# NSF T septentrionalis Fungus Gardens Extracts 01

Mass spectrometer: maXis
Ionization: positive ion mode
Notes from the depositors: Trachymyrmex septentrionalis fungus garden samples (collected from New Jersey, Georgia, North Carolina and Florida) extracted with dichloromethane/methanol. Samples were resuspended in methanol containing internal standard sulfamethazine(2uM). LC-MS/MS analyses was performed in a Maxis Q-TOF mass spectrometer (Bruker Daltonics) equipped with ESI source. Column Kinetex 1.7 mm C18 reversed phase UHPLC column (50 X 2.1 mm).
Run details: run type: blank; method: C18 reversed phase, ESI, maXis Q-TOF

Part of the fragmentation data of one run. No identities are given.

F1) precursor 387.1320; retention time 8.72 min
peak_mz:
225.041, 265.019, 266.998, 268.990, 281.051, 282.047, 283.034, 299.060, 300.065, 301.057
I(rel):
198, 213, 210, 109, 414, 108, 218, 999, 314, 67

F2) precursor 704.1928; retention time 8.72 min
peak_mz:
184.075, 223.063, 225.043, 285.008, 299.061, 355.072, 356.072, 357.072, 359.027, 429.090
I(rel):
424, 485, 287, 309, 999, 935, 354, 230, 294, 281

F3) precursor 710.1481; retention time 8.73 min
peak_mz:
223.063, 225.038, 285.028, 299.058, 300.061, 301.055, 357.068, 361.019, 707.174, 710.150
I(rel):
69, 83, 87, 71, 145, 74, 128, 73, 90, 999

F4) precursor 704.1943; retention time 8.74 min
peak_mz:
184.074, 223.063, 225.041, 299.063, 300.069, 355.070, 356.070, 359.029, 429.088, 561.495
I(rel):
458, 624, 261, 505, 173, 999, 371, 229, 431, 202

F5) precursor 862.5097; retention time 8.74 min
peak_mz:
599.506, 621.491, 623.492, 745.474, 746.482, 747.487, 748.498, 804.553, 805.558, 806.556
I(rel):
153, 373, 143, 716, 317, 165, 152, 999, 557, 225

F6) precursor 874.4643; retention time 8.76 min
peak_mz:
275.969, 293.975, 502.324, 503.333, 504.341, 575.503, 576.503, 600.499, 746.508, 760.480
I(rel):
225, 216, 999, 376, 259, 342, 232, 290, 177, 319

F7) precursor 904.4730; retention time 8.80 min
peak_mz:
184.069, 215.068, 305.981, 377.721, 599.508, 603.524, 747.473, 804.545, 805.547, 904.468
I(rel):
126, 128, 999, 155, 248, 296, 132, 312, 153, 278

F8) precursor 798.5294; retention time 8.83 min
peak_mz:
184.073, 222.009, 263.235, 475.227, 599.504, 599.923, 600.491, 622.473, 723.467, 745.483
I(rel):
999, 345, 140, 146, 498, 147, 173, 169, 150, 305

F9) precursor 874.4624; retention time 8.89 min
peak_mz:
277.964, 502.330, 503.339, 575.503, 599.500, 601.530, 745.461, 760.486, 804.555, 838.487
I(rel):
244, 999, 143, 487, 293, 122, 158, 148, 193, 133

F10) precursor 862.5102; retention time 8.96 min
peak_mz:
603.527, 621.481, 745.478, 746.471, 804.548, 805.553, 806.551, 826.452, 859.155, 860.172
I(rel):
282, 627, 756, 290, 999, 380, 220, 292, 357, 430

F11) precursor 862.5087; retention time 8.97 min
peak_mz:
502.336, 621.477, 622.486, 745.476, 746.481, 747.496, 804.546, 805.560, 806.556, 860.178
I(rel):
145, 361, 247, 481, 182, 120, 999, 490, 216, 172

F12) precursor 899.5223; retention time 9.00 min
peak_mz:
268.005, 283.998, 322.016, 337.272, 599.512, 600.507, 601.514, 602.526, 760.486, 804.541
I(rel):
341, 457, 398, 274, 999, 484, 605, 297, 465, 446

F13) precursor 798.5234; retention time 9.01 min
peak_mz:
184.071, 227.126, 265.258, 463.176, 502.326, 579.515, 599.500, 600.500, 601.505, 745.480
I(rel):
999, 189, 181, 189, 183, 183, 955, 406, 253, 203

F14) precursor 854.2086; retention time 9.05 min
peak_mz:
223.063, 283.017, 355.072, 359.026, 415.039, 429.085, 474.993, 489.069, 575.494, 576.502
I(rel):
343, 423, 426, 971, 679, 385, 380, 356, 999, 844

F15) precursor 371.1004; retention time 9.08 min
peak_mz:
266.997, 268.002, 268.978, 281.043, 282.049, 283.029, 285.008, 287.002, 299.069, 303.020
I(rel):
294, 198, 400, 227, 135, 160, 999, 172, 457, 126

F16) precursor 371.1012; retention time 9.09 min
peak_mz:
267.000, 268.980, 281.052, 283.026, 284.031, 285.012, 286.011, 299.063, 300.061, 303.022
I(rel):
742, 837, 299, 221, 187, 999, 262, 707, 274, 431

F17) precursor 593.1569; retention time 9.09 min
peak_mz:
239.096, 266.995, 268.991, 281.053, 285.010, 286.008, 299.061, 300.071, 355.070, 418.994
I(rel):
392, 217, 308, 223, 999, 213, 790, 308, 815, 240

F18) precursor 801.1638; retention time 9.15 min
peak_mz:
184.074, 589.550, 599.502, 601.514, 603.533, 621.483, 622.493, 717.439, 745.474, 746.482
I(rel):
135, 211, 566, 192, 282, 999, 173, 153, 943, 278

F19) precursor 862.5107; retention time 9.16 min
peak_mz:
602.528, 621.490, 745.477, 746.473, 804.553, 805.561, 806.557, 808.572, 859.165, 860.160
I(rel):
198, 449, 999, 282, 731, 269, 275, 198, 873, 804

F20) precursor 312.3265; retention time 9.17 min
peak_mz:
210.101, 212.197, 253.142, 256.257, 267.167, 269.285, 274.988, 292.845, 312.323
I(rel):
84, 90, 67, 59, 68, 51, 106, 50, 999

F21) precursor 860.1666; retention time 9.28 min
peak_mz:
283.022, 355.068, 360.034, 575.494, 576.500, 601.512, 621.479, 804.541, 805.558, 860.163
I(rel):
300, 137, 101, 130, 127, 86, 84, 128, 137, 999

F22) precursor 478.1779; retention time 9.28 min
peak_mz:
223.065, 225.042, 227.021, 239.095, 281.053, 285.007, 299.063, 300.064, 301.058, 355.071
I(rel):
237, 626, 193, 500, 267, 390, 999, 282, 296, 668

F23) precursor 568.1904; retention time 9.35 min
peak_mz:
223.063, 225.043, 237.080, 238.080, 266.996, 281.052, 285.007, 299.061, 300.064, 355.069
I(rel):
291, 262, 999, 231, 169, 204, 308, 692, 227, 495

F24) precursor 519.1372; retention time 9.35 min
peak_mz:
240.100, 281.049, 282.052, 283.022, 297.099, 299.061, 300.064, 301.052, 326.970, 344.987
I(rel):
127, 331, 177, 137, 132, 999, 260, 191, 215, 214

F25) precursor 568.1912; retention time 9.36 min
peak_mz:
225.045, 237.079, 281.051, 282.279, 285.009, 299.061, 300.064, 303.022, 355.068, 356.073
I(rel):
485, 768, 337, 201, 507, 999, 323, 205, 584, 236

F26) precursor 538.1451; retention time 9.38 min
peak_mz:
223.062, 225.042, 227.023, 228.016, 281.049, 282.277, 299.061, 328.959, 344.974, 346.971
I(rel):
385, 322, 197, 151, 184, 232, 999, 138, 166, 145

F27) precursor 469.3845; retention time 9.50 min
peak_mz:
184.883, 228.989, 359.318, 390.219, 403.786, 412.222, 413.003
I(rel):
999, 718, 281, 541, 833, 541, 822

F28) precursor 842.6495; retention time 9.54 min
peak_mz:
247.166, 496.068, 580.502, 642.612, 756.473, 787.385, 794.535, 823.058, 840.640, 842.650
I(rel):
146, 143, 118, 124, 117, 117, 120, 117, 234, 999

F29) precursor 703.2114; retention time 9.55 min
peak_mz:
223.064, 281.048, 285.008, 299.060, 341.017, 355.069, 356.071, 357.066, 359.027, 429.085
I(rel):
343, 204, 357, 435, 180, 999, 338, 234, 395, 191

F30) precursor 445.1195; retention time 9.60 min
peak_mz:
223.067, 225.044, 227.024, 299.064, 324.988, 341.020, 342.997, 359.026, 360.028, 361.026
I(rel):
169, 471, 325, 256, 398, 473, 258, 999, 479, 292

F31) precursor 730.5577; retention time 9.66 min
peak_mz:
184.072, 319.282, 366.372, 575.509, 588.569, 589.517, 590.522, 591.537, 727.480, 727.959
I(rel):
999, 103, 190, 167, 103, 633, 490, 291, 191, 155

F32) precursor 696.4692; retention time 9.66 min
peak_mz:
174.102, 176.992, 227.109, 239.235, 575.492, 576.502, 597.488, 598.495, 599.509, 696.464
I(rel):
225, 233, 243, 207, 768, 525, 999, 454, 247, 267

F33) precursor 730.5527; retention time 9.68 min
peak_mz:
184.073, 185.075, 284.300, 366.372, 589.519, 590.518, 591.536, 727.458, 727.984, 728.476
I(rel):
999, 210, 210, 778, 816, 639, 309, 279, 158, 150

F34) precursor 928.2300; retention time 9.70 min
peak_mz:
223.064, 299.061, 341.018, 355.070, 356.070, 357.049, 359.030, 371.105, 415.038, 416.037
I(rel):
409, 558, 445, 830, 367, 786, 961, 374, 999, 416

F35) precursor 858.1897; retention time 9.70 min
peak_mz:
223.064, 281.052, 283.020, 300.060, 301.051, 355.073, 356.064, 357.071, 576.508, 858.185
I(rel):
214, 129, 217, 106, 116, 169, 116, 147, 140, 999

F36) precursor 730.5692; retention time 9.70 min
peak_mz:
184.073, 263.237, 276.270, 306.284, 575.500, 576.510, 589.523, 590.519, 591.527, 727.980
I(rel):
999, 166, 138, 165, 159, 158, 894, 430, 302, 170

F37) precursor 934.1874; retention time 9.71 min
peak_mz:
299.065, 355.069, 356.067, 357.064, 359.019, 372.108, 416.043, 417.035, 932.677, 934.184
I(rel):
99, 132, 100, 205, 94, 83, 87, 120, 109, 999

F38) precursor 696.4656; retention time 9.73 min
peak_mz:
439.225, 575.502, 576.516, 577.505, 597.483, 598.490, 599.510, 693.630, 694.622, 696.469
I(rel):
282, 548, 197, 219, 999, 232, 345, 181, 176, 232

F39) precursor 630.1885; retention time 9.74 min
peak_mz:
223.061, 227.035, 285.009, 299.061, 301.055, 344.240, 355.070, 356.074, 357.060, 373.078
I(rel):
699, 147, 176, 570, 146, 146, 999, 241, 221, 142

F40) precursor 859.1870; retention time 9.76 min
peak_mz:
283.019, 285.000, 299.065, 355.070, 356.070, 357.066, 358.067, 621.480, 857.183, 859.192
I(rel):
254, 57, 71, 60, 134, 163, 76, 49, 999, 768

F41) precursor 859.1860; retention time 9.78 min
peak_mz:
283.019, 357.062, 575.509, 597.497, 599.484, 603.532, 855.237, 856.730, 857.178, 859.192
I(rel):
676, 167, 185, 190, 111, 139, 101, 111, 999, 781

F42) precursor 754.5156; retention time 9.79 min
peak_mz:
184.072, 204.131, 229.140, 233.175, 323.191, 576.507, 614.551, 752.507, 752.550, 754.515
I(rel):
999, 124, 174, 186, 132, 149, 139, 227, 377, 145

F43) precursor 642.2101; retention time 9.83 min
peak_mz:
223.064, 225.045, 237.078, 266.999, 285.009, 299.062, 355.069, 356.070, 357.069, 359.025
I(rel):
236, 229, 999, 189, 313, 687, 867, 262, 220, 232

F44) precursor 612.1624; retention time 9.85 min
peak_mz:
223.064, 225.042, 266.996, 281.052, 285.009, 286.008, 299.061, 300.065, 355.071, 356.075
I(rel):
292, 492, 153, 142, 475, 187, 999, 240, 776, 383

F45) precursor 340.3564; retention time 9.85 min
peak_mz:
201.205, 214.215, 256.263, 270.280, 271.173, 294.180, 298.188, 311.134, 338.335, 340.354
I(rel):
122, 187, 360, 123, 132, 115, 130, 129, 210, 999

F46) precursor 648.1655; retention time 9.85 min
peak_mz:
237.078, 239.081, 285.007, 301.056, 302.063, 356.069, 357.065, 358.071, 361.026, 648.167
I(rel):
481, 476, 440, 476, 471, 340, 999, 451, 455, 781

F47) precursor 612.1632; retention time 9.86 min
peak_mz:
223.064, 225.043, 281.051, 285.011, 299.062, 300.061, 301.057, 355.069, 356.067, 357.064
I(rel):
514, 492, 214, 277, 999, 258, 145, 866, 319, 170

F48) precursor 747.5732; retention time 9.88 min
peak_mz:
575.501, 589.521, 603.531, 604.536, 605.541, 606.555, 635.452, 745.571, 745.726, 747.572
I(rel):
188, 67, 270, 194, 216, 84, 168, 280, 66, 999

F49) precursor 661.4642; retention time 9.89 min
peak_mz:
195.096, 405.235, 406.242, 489.363, 490.354, 495.264, 511.988, 561.457, 658.590, 661.455
I(rel):
106, 441, 90, 373, 198, 217, 100, 103, 93, 999

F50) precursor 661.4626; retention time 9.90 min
peak_mz:
214.159, 224.021, 379.205, 405.212, 467.406, 489.352, 495.265, 628.949, 659.437, 661.461
I(rel):
72, 62, 61, 87, 67, 387, 98, 67, 59, 999

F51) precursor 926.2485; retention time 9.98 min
peak_mz:
223.066, 299.064, 355.069, 356.075, 359.027, 371.098, 429.088, 922.013, 923.018, 924.012
I(rel):
247, 236, 655, 212, 129, 342, 280, 999, 429, 111

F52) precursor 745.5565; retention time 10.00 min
peak_mz:
281.049, 299.059, 300.064, 301.060, 344.973, 359.025, 360.031, 361.025, 603.526, 745.562
I(rel):
417, 969, 325, 322, 346, 384, 329, 468, 397, 999

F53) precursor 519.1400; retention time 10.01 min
peak_mz:
225.043, 281.048, 282.048, 285.022, 299.062, 300.060, 301.063, 344.974, 346.980, 360.031
I(rel):
267, 314, 83, 95, 999, 243, 239, 484, 100, 112

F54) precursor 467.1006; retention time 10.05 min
peak_mz:
225.063, 227.035, 239.096, 326.268, 342.023, 344.029, 344.986, 346.004, 361.027, 467.105
I(rel):
208, 127, 212, 116, 105, 201, 120, 183, 432, 999

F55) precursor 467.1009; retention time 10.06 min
peak_mz:
225.046, 227.038, 241.878, 325.985, 326.979, 327.011, 343.017, 361.026, 363.021, 467.103
I(rel):
77, 99, 71, 105, 85, 77, 270, 356, 102, 999

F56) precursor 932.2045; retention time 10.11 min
peak_mz:
223.066, 224.067, 299.060, 301.057, 355.069, 356.067, 357.067, 361.028, 430.089, 932.200
I(rel):
525, 363, 367, 496, 893, 504, 594, 384, 379, 999

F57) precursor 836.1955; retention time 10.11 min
peak_mz:
236.024, 299.068, 355.066, 356.074, 372.096, 415.038, 419.004, 475.007, 475.988, 599.497
I(rel):
331, 237, 999, 253, 225, 524, 328, 434, 289, 313

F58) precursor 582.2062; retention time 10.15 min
peak_mz:
223.065, 225.074, 237.079, 238.080, 239.078, 311.100, 312.104, 324.284
I(rel):
96, 26, 999, 218, 100, 50, 21, 31

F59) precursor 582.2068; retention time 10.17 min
peak_mz:
223.068, 225.043, 227.021, 237.079, 238.080, 239.078, 242.038, 280.260, 282.275, 311.100
I(rel):
65, 49, 46, 999, 351, 177, 54, 67, 109, 105

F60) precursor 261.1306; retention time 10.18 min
peak_mz:
184.123, 202.876, 203.094, 210.885, 212.887, 235.096, 261.131
I(rel):
195, 105, 74, 109, 116, 74, 999

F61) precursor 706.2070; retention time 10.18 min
peak_mz:
224.068, 225.045, 285.013, 299.059, 355.078, 356.070, 357.069, 358.065, 359.026, 377.319
I(rel):
453, 339, 509, 900, 999, 350, 636, 340, 779, 332

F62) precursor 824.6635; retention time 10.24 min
peak_mz:
236.035, 250.008, 294.207, 337.273, 368.208, 452.336, 480.337, 481.332, 610.483, 749.030
I(rel):
257, 142, 157, 174, 475, 442, 999, 396, 252, 170

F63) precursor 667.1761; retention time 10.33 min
peak_mz:
225.042, 239.097, 285.010, 299.066, 303.017, 341.017, 355.064, 359.029, 360.029, 361.026
I(rel):
269, 215, 196, 225, 179, 486, 399, 999, 433, 482

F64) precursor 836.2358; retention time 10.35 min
peak_mz:
341.031, 355.072, 356.065, 359.025, 371.104, 400.978, 419.992, 429.095, 489.055, 563.079
I(rel):
229, 999, 327, 227, 244, 232, 347, 272, 329, 252

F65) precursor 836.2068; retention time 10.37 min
peak_mz:
225.045, 236.028, 239.091, 299.056, 341.018, 355.070, 356.077, 371.106, 416.034, 474.994
I(rel):
226, 351, 183, 266, 218, 999, 347, 204, 183, 214

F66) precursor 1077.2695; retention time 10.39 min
peak_mz:
355.069, 356.071, 357.049, 359.028, 371.105, 415.040, 429.095, 431.068, 489.052, 490.057
I(rel):
943, 426, 510, 510, 506, 999, 601, 485, 704, 603

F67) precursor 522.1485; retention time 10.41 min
peak_mz:
239.102, 265.032, 268.999, 281.050, 283.045, 299.060, 300.059, 301.060, 344.982, 520.409
I(rel):
161, 116, 140, 197, 207, 999, 190, 151, 247, 173

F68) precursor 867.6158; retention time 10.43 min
peak_mz:
233.169, 237.081, 301.066, 355.075, 356.071, 357.076, 359.025, 429.079, 584.397, 865.683
I(rel):
193, 999, 218, 819, 184, 194, 186, 250, 268, 201

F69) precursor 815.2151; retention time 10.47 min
peak_mz:
225.043, 239.094, 240.099, 285.012, 299.062, 300.064, 355.069, 356.069, 359.027, 415.039
I(rel):
182, 507, 144, 372, 490, 179, 999, 351, 629, 165

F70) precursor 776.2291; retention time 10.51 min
peak_mz:
223.064, 225.039, 281.050, 355.070, 356.065, 359.033, 489.346, 575.502, 597.485, 721.483
I(rel):
361, 310, 437, 999, 460, 602, 212, 201, 219, 294

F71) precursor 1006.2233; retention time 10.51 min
peak_mz:
299.063, 300.063, 301.059, 355.071, 356.070, 357.070, 429.088, 430.090, 431.087, 1006.221
I(rel):
702, 343, 391, 835, 537, 579, 373, 427, 533, 999

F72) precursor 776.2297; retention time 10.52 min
peak_mz:
184.074, 223.063, 281.046, 299.062, 300.068, 341.030, 355.070, 356.066, 359.027, 371.104
I(rel):
182, 200, 134, 354, 174, 126, 999, 310, 502, 290

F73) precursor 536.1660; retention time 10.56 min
peak_mz:
225.042, 281.052, 282.056, 282.276, 283.047, 299.061, 300.064, 326.968, 344.977, 415.037
I(rel):
80, 194, 150, 286, 163, 999, 152, 139, 317, 207

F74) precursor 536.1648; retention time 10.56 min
peak_mz:
239.093, 281.051, 299.062, 300.064, 301.058, 326.965, 344.975, 345.977, 359.029, 415.035
I(rel):
81, 343, 999, 222, 145, 125, 217, 72, 144, 152

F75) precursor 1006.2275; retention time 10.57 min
peak_mz:
224.066, 299.065, 355.068, 356.068, 357.067, 358.066, 361.026, 430.090, 431.082, 1006.222
I(rel):
280, 298, 999, 551, 913, 329, 265, 425, 446, 718

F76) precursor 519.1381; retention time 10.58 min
peak_mz:
281.048, 282.054, 283.036, 299.060, 300.063, 301.053, 326.964, 344.972, 345.972, 359.029
I(rel):
316, 104, 110, 999, 330, 98, 122, 183, 87, 138

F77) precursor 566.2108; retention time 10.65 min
peak_mz:
200.165, 225.054, 237.078, 238.084, 239.082, 281.305, 282.281, 299.336, 310.311, 563.377
I(rel):
119, 164, 999, 463, 117, 221, 768, 106, 688, 170

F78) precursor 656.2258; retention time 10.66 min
peak_mz:
207.075, 223.063, 237.079, 238.079, 239.076, 282.280, 301.056, 311.097, 312.098, 313.093
I(rel):
26, 93, 999, 205, 82, 29, 32, 111, 56, 33

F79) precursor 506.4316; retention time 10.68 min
peak_mz:
226.215, 243.089, 254.249, 281.304, 282.279, 310.306, 318.789, 374.224, 473.299, 503.285
I(rel):
270, 229, 911, 261, 999, 257, 241, 210, 219, 290

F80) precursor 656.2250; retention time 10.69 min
peak_mz:
223.063, 237.079, 238.080, 239.076, 299.062, 311.095
I(rel):
59, 999, 202, 102, 27, 50

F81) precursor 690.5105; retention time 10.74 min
peak_mz:
227.183, 299.064, 313.273, 323.197, 411.379, 424.130, 575.498, 576.514, 579.358, 653.510
I(rel):
187, 173, 294, 246, 214, 192, 999, 208, 245, 212

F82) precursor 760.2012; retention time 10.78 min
peak_mz:
184.073, 223.063, 225.042, 281.050, 299.061, 300.065, 355.069, 356.070, 357.070, 359.029
I(rel):
735, 393, 220, 178, 579, 247, 999, 380, 284, 195

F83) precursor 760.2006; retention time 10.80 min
peak_mz:
184.074, 223.064, 225.044, 281.053, 285.008, 299.061, 300.059, 355.071, 356.070, 359.028
I(rel):
341, 267, 200, 153, 183, 558, 128, 999, 228, 119

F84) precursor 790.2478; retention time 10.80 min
peak_mz:
237.079, 281.053, 285.010, 299.062, 341.017, 355.070, 356.069, 357.069, 359.030, 429.089
I(rel):
508, 150, 195, 518, 195, 999, 445, 167, 455, 243

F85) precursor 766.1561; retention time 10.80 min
peak_mz:
225.044, 287.003, 300.059, 301.053, 355.067, 356.074, 357.069, 358.075, 373.088, 766.147
I(rel):
299, 306, 340, 398, 332, 403, 542, 413, 302, 999

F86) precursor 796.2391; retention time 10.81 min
peak_mz:
237.080, 238.080, 299.061, 300.060, 301.056, 355.069, 356.070, 357.069, 359.029, 361.027
I(rel):
639, 465, 497, 339, 403, 705, 516, 999, 538, 467

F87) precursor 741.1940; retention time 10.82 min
peak_mz:
239.092, 281.048, 299.059, 355.069, 359.028, 415.033, 416.034, 419.263, 429.090, 599.493
I(rel):
184, 181, 999, 390, 505, 225, 213, 200, 310, 319

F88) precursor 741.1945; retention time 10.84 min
peak_mz:
184.077, 281.047, 299.060, 323.292, 344.970, 355.065, 359.031, 416.042, 599.497, 738.938
I(rel):
267, 283, 999, 357, 257, 347, 451, 247, 744, 222

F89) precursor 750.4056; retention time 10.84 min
peak_mz:
225.007, 237.079, 357.059, 453.209, 634.497, 709.382, 710.387, 711.383, 712.389, 713.384
I(rel):
37, 47, 48, 37, 46, 999, 829, 771, 164, 62

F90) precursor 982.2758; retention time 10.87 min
peak_mz:
225.041, 239.094, 281.053, 299.058, 313.114, 341.015, 355.066, 357.063, 359.031, 429.090
I(rel):
541, 625, 429, 999, 471, 435, 877, 463, 555, 543

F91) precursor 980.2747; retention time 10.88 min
peak_mz:
221.081, 225.039, 239.096, 299.062, 355.070, 356.073, 359.035, 415.036, 429.089, 431.086
I(rel):
452, 280, 690, 634, 999, 658, 297, 583, 863, 253

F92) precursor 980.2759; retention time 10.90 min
peak_mz:
239.094, 281.052, 299.063, 300.057, 301.058, 355.068, 356.063, 357.067, 429.087, 503.110
I(rel):
790, 737, 798, 334, 420, 808, 317, 274, 999, 587

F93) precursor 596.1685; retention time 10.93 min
peak_mz:
239.095, 266.999, 285.008, 299.065, 344.978, 355.068, 356.072, 400.984, 415.042, 418.998
I(rel):
950, 325, 908, 999, 477, 981, 482, 650, 336, 373

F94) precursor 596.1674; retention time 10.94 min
peak_mz:
221.083, 239.097, 285.010, 299.060, 303.018, 355.068, 356.069, 402.975, 415.036, 418.994
I(rel):
216, 367, 234, 914, 240, 999, 257, 189, 218, 332

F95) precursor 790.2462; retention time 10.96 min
peak_mz:
184.070, 237.076, 300.066, 355.071, 356.059, 359.030, 373.088, 429.080, 575.507, 736.649
I(rel):
452, 239, 349, 999, 169, 578, 273, 296, 259, 234

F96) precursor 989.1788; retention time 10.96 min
peak_mz:
355.065, 418.986, 433.073, 547.333, 929.227, 930.225, 931.234, 932.227, 933.224, 934.222
I(rel):
113, 50, 55, 48, 955, 999, 784, 529, 234, 81

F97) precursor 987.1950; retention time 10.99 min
peak_mz:
299.057, 300.058, 301.051, 355.077, 356.068, 359.034, 929.233, 930.226, 931.234, 932.222
I(rel):
223, 395, 214, 350, 330, 323, 934, 999, 455, 448

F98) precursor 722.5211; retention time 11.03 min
peak_mz:
195.140, 223.061, 237.086, 453.210, 467.381, 579.359, 581.371, 705.500, 706.493, 707.498
I(rel):
173, 171, 207, 503, 201, 919, 221, 999, 472, 263

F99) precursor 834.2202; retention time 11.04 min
peak_mz:
285.011, 299.058, 300.066, 355.068, 356.076, 359.032, 373.078, 429.107, 831.639, 832.609
I(rel):
562, 273, 255, 999, 245, 344, 406, 364, 247, 249

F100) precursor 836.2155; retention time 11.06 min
peak_mz:
223.059, 285.018, 299.063, 355.069, 356.067, 357.068, 359.022, 373.083, 429.097, 706.504
I(rel):
126, 137, 395, 999, 254, 210, 174, 135, 108, 120
